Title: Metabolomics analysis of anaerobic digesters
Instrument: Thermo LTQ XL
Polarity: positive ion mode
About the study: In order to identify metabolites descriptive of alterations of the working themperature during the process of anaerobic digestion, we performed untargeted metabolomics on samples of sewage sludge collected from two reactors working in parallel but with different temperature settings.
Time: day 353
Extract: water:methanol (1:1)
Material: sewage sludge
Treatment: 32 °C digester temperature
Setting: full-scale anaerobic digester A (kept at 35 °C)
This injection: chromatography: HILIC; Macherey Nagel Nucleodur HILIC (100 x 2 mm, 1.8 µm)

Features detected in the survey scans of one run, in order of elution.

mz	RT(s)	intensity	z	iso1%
202.027	1125	8.0e3	-	-
64.015	1126	4.0e5	-	-
242.087	1126	1.2e4	-	-
411.321	1126	9.5e3	-	-
98.975	1127	1.9e4	-	-
268.103	1127	1.3e4	-	-
213.934	1127	1.3e4	-	-
124.087	1127	1.0e4	-	-
87.091	1128	8.7e3	-	-
104.992	1129	1.7e4	-	-
164.140	1129	9.2e3	-	-
158.996	1130	1.0e5	-	-
112.896	1132	1.9e4	-	-
326.066	1132	1.5e4	-	-
98.975	1132	1.8e4	-	-
398.002	1132	8.5e3	-	-
194.626	1132	8.2e3	-	-
96.921	1133	1.3e4	-	-
165.109	1134	2.2e5	-	-
81.988	1134	4.1e4	-	-
146.980	1134	2.6e4	-	-
77.071	1134	2.2e4	-	-
146.094	1134	2.1e4	-	-
391.284	1134	1.2e4	-	-
358.368	1134	1.1e4	-	-
220.021	1134	7.9e3	-	-
114.091	1135	2.0e4	-	-
200.018	1135	1.6e4	-	-
206.991	1135	1.6e4	-	-
155.154	1135	1.1e4	-	-
199.180	1135	9.9e3	-	-
411.322	1135	8.4e3	-	-
140.002	1136	3.3e5	-	-
268.097	1136	2.2e4	-	-
200.027	1136	1.4e4	-	-
288.117	1136	1.1e4	-	-
286.122	1136	1.1e4	-	-
286.121	1137	1.2e4	-	-
153.090	1138	1.1e4	-	-
158.996	1139	1.2e5	-	-
200.027	1139	1.3e4	-	-
165.109	1140	1.7e5	1	10
218.996	1140	2.0e4	-	-
117.113	1140	2.0e4	-	-
139.990	1140	8.4e3	-	-
590.425	1140	1.5e4	-	-
105.042	1140	1.5e4	-	-
256.951	1142	8.0e3	-	-
140.002	1143	3.5e5	-	-
164.080	1143	1.4e4	-	-
164.140	1144	1.4e4	-	-
170.128	1144	1.4e4	-	-
96.922	1144	1.2e4	-	-
80.993	1144	1.2e4	-	-
165.115	1144	1.1e4	-	-
455.348	1145	1.4e4	-	-
192.141	1146	5.4e4	-	-
288.117	1146	1.3e4	-	-
136.940	1147	9.5e4	-	-
325.073	1147	1.7e4	-	-
330.336	1147	1.0e4	-	-
104.107	1147	1.0e4	-	-
243.287	1147	9.0e3	-	-
83.060	1148	1.1e4	-	-
146.094	1150	1.9e4	-	-
158.985	1150	1.6e4	-	-
98.975	1150	1.3e4	-	-
326.067	1150	1.2e4	-	-
165.109	1151	1.9e5	-	-
112.895	1151	2.9e4	-	-
286.106	1151	1.6e4	-	-
104.992	1151	1.3e4	-	-
200.027	1151	1.2e4	-	-
524.306	1151	1.1e4	-	-
139.990	1151	8.4e3	-	-
256.939	1151	8.3e3	-	-
202.027	1153	7.9e3	-	-
406.202	1154	9.6e3	-	-
267.172	1154	9.1e3	-	-
365.156	1154	8.9e3	-	-
268.098	1155	2.1e4	-	-
98.975	1155	1.6e4	-	-
200.019	1155	1.3e4	-	-
146.099	1155	1.2e4	-	-
200.019	1155	1.2e4	-	-
59.047	1155	8.0e3	-	-
81.988	1156	3.6e4	-	-
118.086	1156	2.7e4	-	-
286.123	1156	1.7e4	-	-
164.118	1157	1.6e4	-	-
117.113	1157	1.4e4	-	-
140.002	1157	3.1e5	-	-
165.109	1157	1.9e5	-	-
77.071	1157	1.7e4	-	-
398.002	1159	9.1e3	-	-
325.073	1161	1.6e4	-	-
207.159	1161	8.8e3	-	-
164.124	1161	8.8e3	-	-
206.992	1162	7.9e3	-	-
112.896	1163	1.7e4	-	-
286.120	1163	1.3e4	-	-
325.069	1163	1.0e4	-	-
204.016	1163	1.0e4	-	-
164.106	1164	4.6e4	-	-
219.017	1165	9.1e4	-	-
98.975	1165	1.6e4	-	-
183.047	1165	1.1e4	-	-
105.042	1167	1.3e4	-	-
242.087	1168	1.2e4	-	-
168.122	1168	9.5e3	-	-
104.107	1168	9.4e3	-	-
98.975	1170	1.0e4	-	-
286.121	1171	1.4e4	-	-
64.015	1172	3.7e5	-	-
158.986	1172	1.9e4	-	-
77.071	1172	1.6e4	-	-
114.091	1173	1.7e4	-	-
200.027	1173	9.9e3	-	-
158.984	1173	8.7e3	-	-
136.940	1174	8.4e4	-	-
118.086	1174	2.6e4	-	-
178.125	1174	2.2e4	-	-
105.042	1175	1.4e4	-	-
164.049	1175	1.3e4	-	-
165.109	1175	2.1e5	-	-
370.295	1175	1.4e4	-	-
98.975	1175	1.4e4	-	-
81.044	1175	1.1e4	-	-
164.097	1176	9.2e3	-	-
391.284	1176	8.3e3	-	-
207.159	1176	8.3e3	-	-
151.096	1177	1.1e4	-	-
268.103	1178	1.3e4	-	-
289.113	1178	1.1e4	-	-
316.002	1180	1.1e4	-	-
165.965	1180	8.1e3	-	-
64.015	1181	4.1e5	-	-
165.109	1181	2.1e5	-	-
326.067	1181	1.4e4	-	-
83.060	1181	9.4e3	-	-
146.093	1182	2.5e4	-	-
79.990	1182	1.0e4	-	-
155.154	1182	9.8e3	-	-
503.377	1182	8.9e3	-	-
378.322	1182	8.1e3	-	-
193.143	1183	8.5e3	-	-
109.076	1183	7.9e3	-	-
118.086	1184	3.0e4	-	-
158.986	1184	1.0e4	-	-
243.287	1184	7.8e3	-	-
325.072	1185	1.6e4	-	-
60.057	1185	1.1e4	-	-
164.119	1186	1.8e4	-	-
166.114	1186	1.5e4	-	-
64.015	1187	3.3e5	-	-
256.951	1187	7.8e3	-	-
199.180	1189	1.2e4	-	-
96.921	1189	1.1e4	-	-
219.037	1189	8.2e3	-	-
105.042	1190	1.5e4	-	-
267.171	1190	8.7e3	-	-
286.107	1191	1.2e4	-	-
411.322	1192	9.0e3	-	-
139.991	1192	8.3e3	-	-
146.093	1192	2.0e4	-	-
459.350	1193	8.4e3	-	-
104.992	1194	1.2e4	-	-
83.060	1194	1.1e4	-	-
480.279	1194	7.9e3	-	-
64.015	1195	3.6e5	-	-
165.109	1195	2.3e5	1	5
164.107	1195	5.0e4	-	-
80.993	1195	9.6e3	-	-
164.112	1196	7.3e4	-	-
406.203	1196	9.9e3	-	-
123.089	1196	7.9e3	-	-
206.992	1196	7.8e3	-	-
306.263	1198	1.4e4	-	-
183.047	1198	1.4e4	-	-
243.287	1198	9.3e3	-	-
118.086	1199	1.8e4	-	-
325.073	1199	1.6e4	-	-
64.015	1200	3.5e5	-	-
165.109	1200	2.5e5	-	-
178.125	1200	1.9e4	-	-
358.367	1200	1.1e4	-	-
104.106	1200	1.1e4	-	-
267.172	1200	9.8e3	-	-
503.376	1200	8.6e3	-	-
138.938	1201	1.1e4	-	-
213.934	1201	9.6e3	-	-
268.098	1202	1.8e4	-	-
163.968	1204	1.1e4	-	-
64.015	1205	3.4e5	-	-
165.965	1205	1.1e4	-	-
524.305	1205	8.2e3	-	-
164.140	1206	1.0e4	-	-
104.992	1206	1.0e4	-	-
199.180	1206	8.3e3	-	-
164.107	1207	6.5e4	-	-
